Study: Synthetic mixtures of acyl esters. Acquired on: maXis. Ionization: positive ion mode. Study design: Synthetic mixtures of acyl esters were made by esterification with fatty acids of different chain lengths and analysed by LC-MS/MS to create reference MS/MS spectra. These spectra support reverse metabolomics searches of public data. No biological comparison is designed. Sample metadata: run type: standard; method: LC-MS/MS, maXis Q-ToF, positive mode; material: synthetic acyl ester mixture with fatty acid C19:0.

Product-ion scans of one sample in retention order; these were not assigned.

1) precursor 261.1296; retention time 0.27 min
m/z: 152.9841 156.9645 157.0104 158.9802 163.9746 164.9768 174.9758 184.9601 185.9823 202.9702 203.9883 259.1109 259.1537 261.1296
Intensity: 56 113 53 434 134 236 341 229 53 428 62 74 58 1000

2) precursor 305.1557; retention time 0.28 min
m/z: 151.0704 152.9430 157.0109 165.0805 167.0824 170.9529 188.9631 206.9760 212.0424 227.0546 233.1480 248.9647 303.1403 305.1562
Intensity: 60 1000 62 60 230 726 654 88 72 65 155 109 116 575

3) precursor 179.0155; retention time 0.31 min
m/z: 152.9298 157.0078 159.0053 160.0064 161.0001 167.9479 174.9823 177.0172
Intensity: 28 193 1000 54 77 33 139 27

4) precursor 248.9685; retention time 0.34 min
m/z: 153.8917 154.8928 155.8876 159.0049 168.9148 168.9913 170.9134 171.9015 173.8986 181.0103 186.9265 186.9996 188.9210 189.9163
Intensity: 388 111 188 1000 289 255 114 344 104 84 384 471 175 89

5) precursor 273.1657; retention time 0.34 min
m/z: 150.9985 154.9027 157.0090 160.0948 163.9521 166.9932 183.0175 185.0045 194.9884 196.9886 212.9995 271.1521 273.1682
Intensity: 355 80 238 80 53 1000 49 514 688 71 244 49 505

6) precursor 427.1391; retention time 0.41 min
m/z: 157.0088 181.0096 191.0605 199.0209 209.0691 210.0685 211.0598 235.0572 251.0808 253.0681 254.0694 255.0624 269.0910 281.1334
Intensity: 88 220 64 156 153 65 112 461 76 1000 67 95 64 63

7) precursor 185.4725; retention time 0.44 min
m/z: 144.9858 149.9419 150.9496 151.9407 152.9288 153.9345 153.9596 154.9296 155.9538 156.9437 163.9503 167.9512 168.9607 170.9436
Intensity: 208 240 295 67 1000 85 155 63 141 50 70 346 304 65

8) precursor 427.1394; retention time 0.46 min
m/z: 155.0200 165.0155 181.0095 191.0611 193.0579 199.0196 209.0680 211.0631 235.0573 253.0669 254.0679 269.0879 287.1371 347.1433
Intensity: 59 104 265 100 95 220 218 82 482 1000 176 61 64 70

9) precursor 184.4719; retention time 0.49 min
m/z: 144.9874 149.9405 150.9491 151.9542 152.9289 153.9339 153.9562 154.9090 155.9539 165.9527 167.9519 168.9598 169.9544 170.9387
Intensity: 174 357 436 74 1000 241 139 64 74 71 642 397 98 86

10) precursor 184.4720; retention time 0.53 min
m/z: 144.9872 149.9404 150.9498 151.9482 152.9282 153.9342 153.9563 154.9039 154.9248 155.9273 155.9535 167.9523 168.9605 170.9398
Intensity: 187 252 295 51 1000 144 252 52 54 71 53 504 528 71

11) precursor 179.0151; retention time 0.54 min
m/z: 146.0053 147.0069 156.9730 157.0114 159.0049 160.9977 173.0187 174.9837
Intensity: 35 32 56 94 1000 55 35 111

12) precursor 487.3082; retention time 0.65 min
m/z: 145.0991 185.1293 199.1444 213.1658 227.1734 245.1546 247.1699 261.1104 319.2420 355.2612 356.2649 373.2711 425.2695 426.2731
Intensity: 53 49 58 67 44 86 65 42 56 1000 225 118 73 60

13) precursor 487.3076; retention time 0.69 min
m/z: 147.1141 159.1142 199.1441 201.1667 213.1627 245.1513 247.1675 261.1850 273.1851 355.2621 356.2656 373.2723 374.2789 425.2657
Intensity: 36 56 60 34 64 59 38 38 53 1000 281 113 43 89

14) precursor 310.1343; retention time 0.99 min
m/z: 152.9432 154.9412 154.9849 170.9099 170.9541 171.9564 172.9509 188.9646 190.9609 206.9765 230.9593 232.9532 248.9683 250.9662
Intensity: 1000 314 36 32 851 26 259 646 203 112 64 32 52 24

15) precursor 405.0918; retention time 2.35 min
m/z: 152.0613 153.0673 171.0784 215.0228 229.1001 233.0345 234.0376 251.0455 327.0766 328.0809 329.0796
Intensity: 43 73 21 34 30 134 24 104 1000 157 26

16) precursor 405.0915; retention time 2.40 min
m/z: 152.0594 153.0671 215.0230 228.0912 229.0974 233.0351 251.0460 327.0769 328.0813 329.0833
Intensity: 45 95 26 26 24 110 62 1000 173 35

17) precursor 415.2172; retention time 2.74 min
m/z: 152.0605 165.0683 167.0823 228.0936 241.1087 243.1183 247.0471 259.1200 319.1924 337.2047 338.2075 341.0918 355.2157 356.2194
Intensity: 46 32 32 37 61 28 26 160 77 306 63 1000 252 60

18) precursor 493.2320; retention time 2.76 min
m/z: 223.0969 241.1104 259.1205 319.1986 320.1959 337.2038 338.2051 355.2150 356.2135 357.2180 373.2256 374.2373 415.2142 433.0285
Intensity: 27 62 196 106 40 625 147 1000 264 41 148 41 52 33

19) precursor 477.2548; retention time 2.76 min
m/z: 287.1233 303.2157 305.1380 321.2259 322.2285 323.1449 323.2301 339.2372 340.2387 341.2336 355.2168 357.2490 399.2423 419.2365
Intensity: 164 197 134 866 329 343 157 1000 255 210 191 208 176 185

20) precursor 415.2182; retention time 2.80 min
m/z: 152.0595 165.0685 228.0913 241.1097 247.0520 259.1214 265.0617 319.1932 337.2038 338.2066 341.0932 355.2159 356.2148 373.2291
Intensity: 42 32 46 50 73 90 48 99 308 44 1000 245 44 39

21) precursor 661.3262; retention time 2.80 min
m/z: 319.2238 321.2392 322.2419 323.2424 355.2130 363.0753 364.0787 365.1326
Intensity: 40 1000 189 34 22 400 123 21

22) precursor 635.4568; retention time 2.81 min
m/z: 241.1079 259.1202 295.1154 319.1906 337.2043 338.2065 339.2150 341.0933 342.0955 355.2144 356.2178 373.2222 374.2314 635.4592
Intensity: 43 113 23 45 304 45 53 866 70 1000 172 118 45 99

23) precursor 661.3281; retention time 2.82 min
m/z: 321.2396 322.2428 323.2477 363.0757 364.0777
Intensity: 1000 182 31 469 91

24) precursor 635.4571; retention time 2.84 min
m/z: 241.1097 259.1208 295.1458 319.1951 337.2046 338.2053 339.2106 341.0928 342.0934 355.2149 356.2190 357.2231 373.2254 635.4496
Intensity: 29 65 26 43 282 71 49 1000 38 962 171 23 105 66

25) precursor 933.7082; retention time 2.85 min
m/z: 337.2053 338.2033 341.1931 355.2150 356.2194 357.2212 373.2285 635.4560 636.4593 637.4664
Intensity: 192 40 23 1000 198 55 106 876 282 132

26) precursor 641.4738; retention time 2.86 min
m/z: 169.0865 301.1454 341.0919 341.1623 342.0976 343.2211 361.2265
Intensity: 21 34 1000 23 250 104 23

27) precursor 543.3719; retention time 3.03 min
m/z: 145.1012 199.1453 209.1335 211.1464 213.1629 227.1421 227.1758 229.1607 319.2427 337.2500 338.2522 411.3262 412.3287 429.3391
Intensity: 54 60 65 59 80 91 56 53 129 236 55 1000 315 150

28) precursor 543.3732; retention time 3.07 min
m/z: 159.1153 199.1475 211.1467 213.1613 227.1423 227.1800 241.1940 245.1514 319.2390 337.2527 411.3259 412.3292 413.3326 429.3365
Intensity: 70 69 60 81 66 66 49 52 94 198 1000 314 52 125

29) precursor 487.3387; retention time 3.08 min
m/z: 485.2969 485.3391 487.3415
Intensity: 33 27 1000

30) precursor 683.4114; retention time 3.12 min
m/z: 327.2311 355.1045 683.4109
Intensity: 79 51 1000

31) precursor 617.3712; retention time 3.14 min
m/z: 177.1150 393.9684 413.9748 415.9722 455.9879 475.9865 477.9907 494.0165 540.0056 558.0128 617.3718
Intensity: 102 108 127 132 186 279 295 112 748 174 1000

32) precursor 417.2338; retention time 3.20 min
m/z: 166.0731 321.2085 322.2151 339.2199 340.2222 341.0965 355.1089 356.1098 357.1135 357.2323 358.2325 375.2459 376.2504 377.0921
Intensity: 87 203 81 800 181 89 1000 267 73 430 117 87 69 220

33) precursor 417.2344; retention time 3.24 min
m/z: 165.0671 166.0788 247.0499 321.2108 339.2211 340.2243 341.0894 355.1069 356.1114 357.1136 357.2318 358.2357 375.2419 377.0983
Intensity: 46 76 52 292 1000 235 57 683 220 67 837 193 256 83

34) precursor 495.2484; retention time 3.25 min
m/z: 321.2077 322.2101 339.2209 340.2210 341.2195 357.2314 358.2327 359.2373 375.2422 376.2429 377.2458 417.2296 435.2541 436.2482
Intensity: 170 30 1000 209 30 908 292 79 755 140 37 120 39 27

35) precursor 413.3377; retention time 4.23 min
m/z: 149.1302 150.1318 161.1312 163.1469 201.1630 225.0733 265.2519 293.1790 311.1877 312.1927 329.2005 376.3124
Intensity: 274 321 442 381 472 348 388 304 1000 321 405 291

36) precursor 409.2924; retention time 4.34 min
m/z: 197.1125 211.1268 239.1617 409.2920
Intensity: 87 53 75 1000

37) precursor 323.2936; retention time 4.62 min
m/z: 147.1151 149.1305 151.1094 151.1463 161.1309 163.1468 165.1263 165.1609 175.1466 179.1414 189.1621 219.2081 245.2248 263.2352
Intensity: 1000 363 272 161 654 343 259 177 472 194 288 214 605 302

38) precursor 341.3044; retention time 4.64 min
m/z: 147.1149 149.1306 151.1100 151.1465 161.1310 163.1465 165.1259 175.1465 179.1415 189.1629 219.2087 245.2254 246.2283 263.2363
Intensity: 919 498 343 191 832 415 316 497 273 333 184 1000 171 461

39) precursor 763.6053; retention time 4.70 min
m/z: 165.1261 363.2879 364.2924 367.2790 423.3065 424.3102
Intensity: 41 489 89 47 1000 275

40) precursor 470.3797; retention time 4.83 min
m/z: 179.1179 188.1229 197.1290 206.1325 283.1916 301.2045 311.2447 320.2476 320.7478 325.2072 329.2523 329.7547 330.2511 338.2561
Intensity: 128 276 418 175 249 328 150 803 310 109 1000 449 113 245

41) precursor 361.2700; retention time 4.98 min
m/z: 191.1646 284.2941 285.2973 319.2249 321.2081 339.2177 340.2233 341.2339 341.3115 357.2272 361.2745
Intensity: 72 1000 121 77 103 200 82 55 62 106 307

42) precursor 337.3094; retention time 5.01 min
m/z: 147.1157 149.1310 151.1100 151.1467 161.1313 163.1463 165.1248 165.1620 175.1464 179.1406 189.1620 221.2253 245.2245 263.2355
Intensity: 1000 446 266 197 817 352 267 172 521 179 420 155 989 580

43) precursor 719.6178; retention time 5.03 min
m/z: 365.3020 366.3037 377.3021 378.3055 379.3083
Intensity: 149 28 1000 237 31

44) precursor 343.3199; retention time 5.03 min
m/z: 149.1308 150.1347 153.1262 163.1465 167.1415 177.1622 181.1572 191.1777 195.1734 205.1947 209.1887 247.2412 248.2441 265.2515
Intensity: 933 158 434 667 327 466 251 357 191 180 159 1000 190 601

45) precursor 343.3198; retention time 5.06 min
m/z: 149.1306 153.1255 163.1465 167.1425 177.1620 181.1572 191.1783 195.1727 205.1953 209.1891 247.2411 248.2431 265.2519 266.2530
Intensity: 958 526 654 235 387 226 313 212 153 147 1000 165 631 135

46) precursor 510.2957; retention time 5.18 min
m/z: 147.1134 155.0683 163.1406 269.1365 270.1393 335.2152 347.2755 349.2335 377.2661 378.2715 432.2727 433.2771 474.3228 475.3212
Intensity: 82 133 101 1000 153 86 130 116 797 261 338 181 844 346

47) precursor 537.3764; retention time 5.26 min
m/z: 237.1095 261.1420 277.1397 325.1952 339.2167 353.2273 377.2669 381.2558 395.2805 396.2845 483.2729 484.2626 537.3768
Intensity: 58 57 73 130 86 108 130 81 128 54 68 59 1000

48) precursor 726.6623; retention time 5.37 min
m/z: 153.1244 157.1192 163.1470 171.1353 175.1318 181.1573 199.1670 219.2100 237.2189 251.2355 255.2314 298.3098 299.3133 311.1439
Intensity: 84 377 69 47 69 57 136 166 337 66 208 1000 169 82

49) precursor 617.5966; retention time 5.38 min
m/z: 289.9421 320.2924 321.2964 331.9489 333.9448 349.9660 353.9534 393.9630 415.9702 455.9902 475.9929 477.9874 540.0040 558.0202
Intensity: 63 1000 203 76 55 56 57 63 86 55 74 231 560 171

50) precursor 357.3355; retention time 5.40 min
m/z: 149.1305 150.1338 153.1255 163.1469 167.1405 177.1628 181.1579 191.1779 195.1730 247.2421 248.2440 265.2518 298.3070 338.3414
Intensity: 1000 134 361 815 207 408 216 212 127 729 187 353 193 123

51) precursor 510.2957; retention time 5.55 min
m/z: 179.1004 207.1005 257.2500 304.2216 346.2690 359.2454 382.2510 384.2434 468.2482 469.2505 470.2464 471.2560 474.3242 510.2966
Intensity: 40 40 41 49 92 54 51 53 266 83 106 51 53 1000

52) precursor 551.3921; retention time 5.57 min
m/z: 205.0863 209.0799 339.2117 353.2301 367.2435 368.2470 381.2590 391.2773 395.2761 551.3915
Intensity: 59 63 54 183 67 59 135 60 155 1000

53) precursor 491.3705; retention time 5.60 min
m/z: 149.1340 233.1087 312.1921 318.2082 321.2337 488.3603 489.3535 491.3691
Intensity: 26 28 47 38 104 39 34 1000

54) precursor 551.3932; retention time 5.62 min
m/z: 275.1624 339.2091 353.2306 355.1778 355.2603 363.2529 367.2475 377.2711 381.2610 382.2637 395.2793 409.2967 437.3206 551.3928
Intensity: 53 75 130 54 48 57 72 59 113 56 59 43 44 1000

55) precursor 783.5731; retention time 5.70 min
m/z: 301.1366 355.1698 355.2752 391.2854 393.2958 394.3014 413.2653 414.2693 415.2703 781.5051
Intensity: 82 56 50 62 1000 181 599 277 82 51

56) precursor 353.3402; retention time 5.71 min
m/z: 247.1277 312.3245 313.3283 351.1795
Intensity: 48 1000 238 106

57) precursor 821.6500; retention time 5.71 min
m/z: 237.1063 327.2292 451.3419 452.3417
Intensity: 390 420 1000 605

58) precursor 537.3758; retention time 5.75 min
m/z: 155.0668 181.0818 197.0792 235.1277 253.1388 267.1559 269.1343 270.1380 405.2976 406.3014 407.3062 495.3003 535.3987 537.3760
Intensity: 72 19 21 19 22 18 378 58 311 97 20 19 26 1000

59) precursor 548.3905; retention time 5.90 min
m/z: 346.2713 355.2148 377.2691 391.2822 420.3507 432.2707 474.3174 475.3242 506.3380 545.3940 545.4399 546.4059 546.4519 548.3937
Intensity: 63 68 67 69 73 243 475 182 153 78 69 90 68 1000

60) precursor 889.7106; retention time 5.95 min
m/z: 433.3327 434.3604 445.2352 449.2158 449.3196 449.3828 450.3838 451.2067 465.3526 466.3588 479.3701 480.3738 481.3799 504.4521
Intensity: 81 49 37 52 37 98 42 36 125 48 1000 309 75 42

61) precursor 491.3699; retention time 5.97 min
m/z: 270.2417 433.2491 449.3229 450.3262 488.3626 488.4151 489.3287 489.3697 491.3716
Intensity: 44 27 56 31 48 26 26 63 1000

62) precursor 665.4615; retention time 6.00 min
m/z: 167.0521 285.0078 335.2193 341.0159 353.2340 355.0704 355.2619 356.2721 359.0273 397.3076 413.2636 414.2714 663.4665 665.4609
Intensity: 241 204 222 302 243 196 817 185 706 172 1000 225 210 736

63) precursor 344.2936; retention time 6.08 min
m/z: 202.1210 216.1387 258.1827 272.1996 273.2058 274.2117 275.2149 288.2291 344.2941
Intensity: 10 12 12 92 231 45 8 9 1000

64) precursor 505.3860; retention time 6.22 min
m/z: 321.2367 326.3414 327.2357 503.2806 503.3643 503.4085 505.3832
Intensity: 61 99 53 65 154 116 1000

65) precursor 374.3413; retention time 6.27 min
m/z: 145.0991 157.0996 159.1147 171.1146 173.1302 185.1310 199.1465 213.1615 227.1786 245.1514 254.2015 355.2622 356.2665 374.3410
Intensity: 41 28 48 30 29 37 32 58 34 26 32 225 73 1000

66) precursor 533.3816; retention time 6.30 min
m/z: 153.1251 181.0831 195.1005 197.0765 209.1113 251.1219 253.1744 255.1232 269.1360 321.2394 417.2950 479.3721 531.3138 531.3925
Intensity: 100 72 88 67 80 64 83 56 52 187 47 53 67 1000

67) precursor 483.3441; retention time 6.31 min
m/z: 159.0405 160.0446 163.0711 165.0506 167.1406 195.0980 209.0769 347.2906 348.2962 441.2958 480.3708 481.2460 481.3808 483.3459
Intensity: 387 51 22 26 24 21 21 325 89 23 72 24 88 1000

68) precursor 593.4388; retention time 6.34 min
m/z: 269.1340 339.2121 363.2488 377.2661 381.2634 395.2767 405.2958 409.2910 410.2938 423.3103 437.3246 451.3440 591.4003 593.4376
Intensity: 83 38 50 38 116 60 41 82 28 67 45 35 34 1000

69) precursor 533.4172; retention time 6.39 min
m/z: 233.1147 531.2606 531.3873 533.4173
Intensity: 57 59 1000 240

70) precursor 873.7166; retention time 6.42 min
m/z: 435.3444 436.3468 437.3526 461.3598 462.3635 463.3669
Intensity: 396 98 22 1000 272 47

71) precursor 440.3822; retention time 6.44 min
m/z: 173.0192 197.0802 211.0906 235.1332 237.1044 251.1229 365.3235
Intensity: 1000 563 432 345 677 695 391

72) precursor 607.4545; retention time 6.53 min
m/z: 339.2152 353.2331 391.2781 395.2777 396.2834 409.2905 423.3055 424.3096 437.3233 451.3365 465.3514 605.4272 605.4782 607.4557
Intensity: 37 44 29 83 34 71 34 29 84 61 37 124 48 1000

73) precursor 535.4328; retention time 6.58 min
m/z: 163.0729 195.0970 209.0774 209.1131 210.1155 221.1481 267.1530 281.0995 293.1337 319.1883 347.1790 347.2918 532.3923 533.4182
Intensity: 30 44 44 451 121 33 64 33 27 25 25 42 85 1000

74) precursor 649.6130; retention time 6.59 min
m/z: 267.1263 291.1199 333.1776 384.3873 395.2557 396.2592 647.3395 647.4313 647.4755
Intensity: 73 75 78 154 1000 534 77 260 136

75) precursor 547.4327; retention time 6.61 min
m/z: 193.0826 205.0825 321.2400 322.2363 488.4056 544.5459 545.4029 547.4335
Intensity: 13 12 99 13 12 10 180 1000

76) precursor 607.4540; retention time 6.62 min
m/z: 181.0823 331.2234 335.2175 339.2070 353.2292 395.2785 409.2939 433.3283 451.3363 452.3397 465.3655 604.5092 605.4207 607.4537
Intensity: 43 51 53 51 86 59 40 64 81 45 54 81 312 1000

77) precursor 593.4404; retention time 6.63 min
m/z: 253.1018 325.1953 343.2239 363.2499 391.2830 395.2752 405.2951 409.2918 419.3134 461.3669 590.4319 590.4709 591.4146 593.4394
Intensity: 36 71 43 44 52 40 54 36 60 40 63 39 63 1000

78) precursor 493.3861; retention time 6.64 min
m/z: 163.0695 195.0989 197.1135 277.1371 299.1912 313.2098 327.2315 375.2424 490.4237 491.3009 493.3852
Intensity: 126 167 157 124 132 1000 114 114 114 150 472

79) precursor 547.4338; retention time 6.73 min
m/z: 211.1277 225.1445 239.1594 251.1306 345.2738 359.2867 545.4033 547.4319
Intensity: 92 176 108 48 80 84 802 1000

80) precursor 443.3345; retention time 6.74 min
m/z: 153.0519 223.0941 235.1383 237.1101 253.1409 295.1501 443.3338
Intensity: 40 37 50 89 35 46 1000

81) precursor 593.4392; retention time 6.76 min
m/z: 155.0679 181.0807 195.0979 269.1347 270.1363 367.1692 461.3605 462.3642 463.3661 590.4329 591.3394 591.3969 591.4605 593.4381
Intensity: 35 15 20 378 38 15 245 85 16 52 16 18 15 1000

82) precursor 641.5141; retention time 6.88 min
m/z: 193.0837 195.1085 197.0790 209.0805 341.1911 342.1968 355.2646 370.2770 449.5179 639.3270 639.4807
Intensity: 40 45 63 46 637 130 155 72 42 46 1000

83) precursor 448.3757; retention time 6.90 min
m/z: 298.3105 320.2935 321.2989 326.3409 327.3427 328.3388 368.3883 369.3916 370.3943 445.3077 448.3755
Intensity: 56 293 49 340 89 23 1000 414 65 26 97

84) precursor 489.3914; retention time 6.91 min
m/z: 487.3610 489.3918
Intensity: 1000 354

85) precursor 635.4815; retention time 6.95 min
m/z: 309.2023 349.2324 363.2488 381.2581 423.3059 447.3468 451.3382 465.3174 465.3554 479.3653 505.3469 506.3506 633.4568 635.4845
Intensity: 36 105 48 110 68 45 45 77 88 34 81 31 101 1000

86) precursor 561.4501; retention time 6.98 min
m/z: 225.1431 253.1763 305.1685 307.1899 559.3246 559.3909 559.4279 559.4822 561.4466
Intensity: 134 87 81 108 88 141 154 158 1000

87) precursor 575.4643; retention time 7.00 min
m/z: 253.1398 321.2381 322.2403 461.3603 539.4057 540.4078 573.4523 575.4645
Intensity: 8 107 26 11 25 10 6 1000

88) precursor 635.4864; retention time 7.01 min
m/z: 235.1312 301.2473 323.1405 355.2645 363.2541 367.2442 381.2606 382.2570 423.2981 451.3402 465.3532 575.4711 633.4583 635.4849
Intensity: 31 31 29 49 27 41 102 26 46 56 57 26 190 1000

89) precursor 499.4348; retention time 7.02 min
m/z: 179.0683 195.1695 223.0929 235.1248 237.1076 251.1187 263.1245 265.1049 325.3142 424.3753 497.3826
Intensity: 372 416 677 487 1000 858 358 345 429 412 513

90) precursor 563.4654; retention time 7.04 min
m/z: 179.1039 251.1201 293.1723 294.1732 323.2534 405.2966 406.3037 519.3680 520.3795 561.3104 561.4089 563.4647
Intensity: 16 15 124 32 47 90 23 89 22 12 618 1000

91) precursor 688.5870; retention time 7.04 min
m/z: 159.1152 199.1460 209.1281 211.1456 213.1638 227.1412 227.1797 319.2411 337.2529 338.2560 354.2781 355.2736 397.3085 398.3114
Intensity: 121 83 112 84 96 125 81 156 658 184 1000 322 413 203
